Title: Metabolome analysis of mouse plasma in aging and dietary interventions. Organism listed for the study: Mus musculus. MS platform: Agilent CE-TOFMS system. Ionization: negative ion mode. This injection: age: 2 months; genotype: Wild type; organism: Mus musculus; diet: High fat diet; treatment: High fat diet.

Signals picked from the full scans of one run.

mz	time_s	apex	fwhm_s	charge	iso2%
92.347	654	3.1e3	6	-	-
58.740	655	4.4e3	6	-	-
118.141	655	2.0e3	6	-	-
120.459	655	4.2e3	6	-	-
60.654	655	3.4e3	7	-	-
121.143	655	2.8e3	5	-	-
61.140	655	2.6e3	7	-	-
60.423	657	4.4e3	5	-	-
92.162	659	6.2e3	11	-	-
61.490	660	1.8e3	7	-	-
58.937	660	4.5e3	9	-	-
60.763	660	3.0e3	5	-	-
152.064	661	1.9e3	5	-	-
118.958	661	1.7e3	7	-	-
60.672	662	3.3e3	6	-	-
194.988	662	2.3e3	13	-	-
106.021	662	1.9e3	10	-	-
118.533	662	1.8e3	5	-	-
60.491	662	4.1e3	5	-	-
61.902	662	1.4e3	7	-	-
120.172	664	7.2e3	11	-	-
62.027	664	2.4e3	7	-	-
122.041	665	2.7e3	9	-	-
124.036	665	2.3e3	13	-	-
118.388	665	1.9e3	10	-	-
121.836	665	1.4e3	8	-	-
60.844	666	2.7e3	12	-	-
682.019	666	1.4e3	7	-	-
60.184	667	7.0e3	23	-	-
92.487	667	2.3e3	6	-	-
58.493	667	2.3e3	4	-	-
121.405	667	2.0e3	7	-	-
119.936	668	6.8e3	6	-	-
61.258	668	2.2e3	7	-	-
58.838	668	4.3e3	6	-	-
61.481	668	1.8e3	6	-	-
121.528	668	1.7e3	7	-	-
124.040	669	2.0e3	5	-	-
65.996	670	1.4e3	7	-	-
61.829	670	1.4e3	5	-	-
61.801	670	1.5e3	8	-	-
121.201	671	2.2e3	4	-	-
152.063	671	2.0e3	11	-	-
121.766	671	1.4e3	9	-	-
92.196	672	5.9e3	7	-	-
124.035	672	2.4e3	13	-	-
121.175	672	2.3e3	4	-	-
64.987	672	1.4e3	7	-	-
118.729	672	1.9e3	5	-	-
60.536	673	4.0e3	6	-	-
92.313	674	3.2e3	8	-	-
129.966	674	2.2e3	7	-	-
118.933	674	1.7e3	12	-	-
62.964	674	1.4e3	6	-	-
60.166	675	7.2e3	19	-	-
58.780	675	4.3e3	8	-	-
61.851	675	1.4e3	5	-	-
61.409	676	1.9e3	4	-	-
61.957	676	1.4e3	8	-	-
60.148	677	7.1e3	6	-	-
131.036	677	3.3e3	4	-	-
122.036	677	2.6e3	5	-	-
92.643	677	1.5e3	6	-	-
118.780	677	1.5e3	6	-	-
59.959	678	7.3e3	4	-	-
61.280	678	2.1e3	4	-	-
121.355	678	1.9e3	9	-	-
118.603	678	1.7e3	6	-	-
230.996	678	1.4e3	3	-	-
60.908	678	2.6e3	4	-	-
118.755	678	1.7e3	10	-	-
61.591	678	1.6e3	5	-	-
61.939	678	1.4e3	4	-	-
123.989	679	1.9e3	18	-	-
77.023	679	1.8e3	21	-	-
118.958	679	1.6e3	9	-	-
121.971	679	1.4e3	7	-	-
58.687	680	4.2e3	4	-	-
121.496	680	1.7e3	5	-	-
61.828	680	1.5e3	3	-	-
61.609	681	1.6e3	5	-	-
118.527	682	1.9e3	4	-	-
106.021	682	1.8e3	19	-	-
682.022	682	1.6e3	16	-	-
118.564	682	2.0e3	8	-	-
150.043	683	1.4e3	3	-	-
61.888	683	1.4e3	6	-	-
118.964	684	1.7e3	11	-	-
61.783	684	1.4e3	5	-	-
62.094	684	1.4e3	5	-	-
61.244	684	2.2e3	5	-	-
60.573	685	3.6e3	8	-	-
58.598	685	3.5e3	7	-	-
120.606	685	3.4e3	6	-	-
60.890	685	2.7e3	7	-	-
121.303	685	2.0e3	8	-	-
72.996	685	1.6e3	57	-	-
77.996	686	4.9e3	49	-	-
120.548	686	3.6e3	7	-	-
61.518	686	1.7e3	5	-	-
